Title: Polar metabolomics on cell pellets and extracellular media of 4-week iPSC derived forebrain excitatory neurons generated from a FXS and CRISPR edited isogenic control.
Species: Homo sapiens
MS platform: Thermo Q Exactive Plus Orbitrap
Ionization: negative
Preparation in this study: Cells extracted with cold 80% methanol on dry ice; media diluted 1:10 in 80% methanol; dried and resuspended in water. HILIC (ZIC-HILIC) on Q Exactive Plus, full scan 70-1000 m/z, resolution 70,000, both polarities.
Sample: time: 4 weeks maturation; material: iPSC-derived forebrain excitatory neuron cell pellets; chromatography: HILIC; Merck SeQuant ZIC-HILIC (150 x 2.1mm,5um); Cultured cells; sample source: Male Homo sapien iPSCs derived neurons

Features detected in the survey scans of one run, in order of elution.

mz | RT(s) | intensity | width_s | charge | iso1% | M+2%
167.045 | 853 | 1.4e5 | 10 | - | - | -
137.071 | 853 | 1.4e5 | 13 | - | - | -
213.078 | 853 | 1.4e5 | 13 | - | - | -
182.047 | 853 | 1.4e5 | 12 | - | - | -
242.105 | 853 | 1.4e5 | 4 | - | - | -
218.104 | 853 | 1.4e5 | 10 | - | - | -
215.093 | 853 | 1.4e5 | 12 | - | - | -
188.046 | 853 | 1.3e5 | 6 | - | - | -
227.068 | 853 | 1.3e5 | 4 | - | - | -
136.051 | 858 | 7.0e5 | 6 | - | - | -
136.051 | 863 | 1.1e6 | 4 | - | - | -
94.003 | 863 | 3.6e5 | 6 | - | - | -
104.024 | 863 | 1.5e5 | 6 | - | - | -
225.089 | 863 | 1.4e5 | 3 | - | - | -
136.051 | 880 | 7.2e5 | 7 | - | - | -
94.003 | 880 | 1.8e5 | 20 | - | - | -
74.992 | 882 | 2.3e5 | 52 | - | - | -
173.957 | 882 | 1.5e5 | 169 | - | - | -
136.051 | 890 | 6.2e5 | 10 | - | - | -
114.018 | 905 | 1.5e5 | 41 | - | - | -
90.970 | 915 | 2.6e5 | 193 | - | - | -
136.051 | 917 | 6.5e5 | 16 | - | - | -
74.992 | 928 | 1.9e5 | 22 | - | - | -
148.051 | 930 | 1.0e6 | 20 | 1 | 8 | -
131.035 | 930 | 8.8e5 | 20 | 1 | 7 | -
136.051 | 930 | 8.6e5 | 6 | - | - | -
107.024 | 930 | 5.6e5 | 20 | - | - | -
175.062 | 930 | 5.3e5 | 15 | 1 | 10 | -
108.019 | 930 | 5.2e5 | 20 | - | - | -
93.008 | 930 | 3.8e5 | 20 | - | - | -
173.046 | 930 | 2.8e5 | 19 | - | - | -
94.003 | 930 | 2.7e5 | 12 | - | - | -
164.046 | 930 | 2.6e5 | 19 | - | - | -
214.073 | 930 | 1.9e5 | 20 | - | - | -
120.019 | 930 | 1.9e5 | 13 | - | - | -
117.020 | 930 | 1.8e5 | 7 | - | - | -
114.018 | 930 | 1.8e5 | 23 | - | - | -
188.057 | 930 | 1.7e5 | 19 | - | - | -
228.089 | 930 | 1.6e5 | 12 | - | - | -
176.046 | 930 | 1.4e5 | 17 | - | - | -
147.030 | 930 | 1.4e5 | 17 | - | - | -
132.019 | 930 | 1.4e5 | 19 | - | - | -
137.046 | 930 | 1.3e5 | 35 | - | - | -
180.957 | 931 | 1.7e5 | 179 | - | - | -
136.051 | 937 | 5.3e5 | 6 | - | - | -
114.018 | 938 | 1.5e5 | 7 | - | - | -
74.992 | 946 | 1.8e5 | 46 | - | - | -
114.018 | 947 | 1.6e5 | 13 | - | - | -
136.051 | 957 | 7.6e5 | 9 | - | - | -
114.018 | 957 | 1.7e5 | 12 | - | - | -
136.051 | 963 | 7.2e5 | 4 | - | - | -
136.051 | 969 | 5.7e5 | 6 | - | - | -
192.911 | 970 | 1.7e5 | 29 | - | - | -
195.905 | 972 | 5.1e5 | 29 | - | - | -
272.884 | 973 | 3.0e5 | 28 | - | - | -
114.933 | 973 | 2.4e5 | 33 | - | - | -
117.928 | 976 | 4.8e5 | 36 | - | - | -
90.008 | 982 | 1.0e6 | 6 | - | - | -
119.024 | 982 | 7.9e5 | 6 | - | - | -
146.035 | 982 | 5.8e5 | 7 | - | - | -
117.020 | 982 | 5.0e5 | 4 | - | - | -
216.089 | 982 | 4.7e5 | 7 | - | - | -
120.019 | 982 | 4.5e5 | 6 | - | - | -
94.003 | 982 | 4.1e5 | 6 | - | - | -
147.030 | 982 | 3.9e5 | 6 | - | - | -
176.046 | 982 | 3.8e5 | 6 | - | - | -
135.030 | 982 | 3.7e5 | 6 | - | - | -
158.046 | 982 | 3.6e5 | 6 | - | - | -
205.073 | 982 | 3.5e5 | 7 | - | - | -
108.038 | 982 | 3.5e5 | 6 | - | - | -
193.072 | 982 | 3.2e5 | 7 | - | - | -
76.987 | 982 | 3.2e5 | 6 | - | - | -
158.035 | 982 | 3.2e5 | 6 | - | - | -
89.013 | 982 | 3.2e5 | 6 | - | - | -
132.019 | 982 | 3.1e5 | 6 | - | - | -
159.030 | 982 | 3.1e5 | 6 | - | - | -
149.035 | 982 | 3.0e5 | 6 | - | - | -
203.057 | 982 | 3.0e5 | 6 | - | - | -
151.061 | 982 | 2.8e5 | 7 | - | - | -
183.067 | 982 | 2.8e5 | 7 | - | - | -
172.051 | 982 | 2.8e5 | 6 | - | - | -
142.040 | 982 | 2.6e5 | 7 | - | - | -
191.093 | 982 | 2.6e5 | 6 | - | - | -
135.019 | 982 | 2.6e5 | 9 | - | - | -
84.019 | 982 | 2.5e5 | 6 | - | - | -
241.084 | 982 | 2.5e5 | 5 | - | - | -
164.082 | 982 | 2.4e5 | 9 | - | - | -
230.104 | 982 | 2.4e5 | 6 | - | - | -
232.084 | 982 | 2.4e5 | 6 | - | - | -
190.062 | 982 | 2.3e5 | 6 | - | - | -
225.089 | 982 | 2.3e5 | 6 | - | - | -
176.057 | 982 | 2.2e5 | 7 | - | - | -
203.093 | 982 | 2.2e5 | 7 | - | - | -
156.056 | 982 | 2.2e5 | 7 | - | - | -
162.078 | 982 | 2.1e5 | 9 | - | - | -
118.003 | 982 | 2.1e5 | 6 | - | - | -
76.003 | 982 | 2.1e5 | 7 | - | - | -
255.100 | 982 | 2.0e5 | 6 | 1 | 8 | -
185.046 | 982 | 2.0e5 | 6 | - | - | -
153.030 | 982 | 2.0e5 | 7 | - | - | -
104.024 | 982 | 2.0e5 | 7 | - | - | -
79.029 | 982 | 1.9e5 | 7 | - | - | -
218.068 | 982 | 1.9e5 | 7 | - | - | -
213.078 | 982 | 1.9e5 | 7 | - | - | -
212.057 | 982 | 1.9e5 | 6 | - | - | -
141.030 | 982 | 1.9e5 | 7 | - | - | -
180.077 | 982 | 1.9e5 | 7 | - | - | -
148.062 | 982 | 1.8e5 | 6 | - | - | -
155.035 | 982 | 1.8e5 | 6 | - | - | -
240.089 | 982 | 1.8e5 | 6 | - | - | -
211.073 | 982 | 1.8e5 | 7 | - | - | -
117.045 | 982 | 1.7e5 | 7 | - | - | -
182.046 | 982 | 1.7e5 | 6 | - | - | -
137.046 | 982 | 1.7e5 | 7 | - | - | -
215.093 | 982 | 1.7e5 | 6 | - | - | -
126.030 | 982 | 1.7e5 | 7 | - | - | -
174.041 | 982 | 1.7e5 | 6 | - | - | -
206.068 | 982 | 1.6e5 | 6 | - | - | -
146.046 | 982 | 1.6e5 | 6 | - | - | -
170.046 | 982 | 1.6e5 | 7 | - | - | -
97.003 | 982 | 1.6e5 | 7 | - | - | -
92.032 | 982 | 1.6e5 | 9 | - | - | -
155.045 | 982 | 1.5e5 | 7 | - | - | -
144.019 | 982 | 1.5e5 | 6 | - | - | -
219.088 | 982 | 1.5e5 | 7 | - | - | -
123.030 | 982 | 1.4e5 | 7 | - | - | -
119.035 | 982 | 1.4e5 | 4 | - | - | -
189.041 | 982 | 1.4e5 | 7 | - | - | -
182.056 | 982 | 1.4e5 | 7 | - | - | -
129.029 | 982 | 1.4e5 | 6 | - | - | -
143.035 | 982 | 1.4e5 | 7 | - | - | -
227.068 | 982 | 1.4e5 | 5 | - | - | -
215.057 | 982 | 1.4e5 | 7 | - | - | -
153.066 | 982 | 1.4e5 | 7 | - | - | -
192.077 | 982 | 1.4e5 | 7 | - | - | -
135.038 | 982 | 1.3e5 | 7 | - | - | -
234.099 | 982 | 1.3e5 | 6 | - | - | -
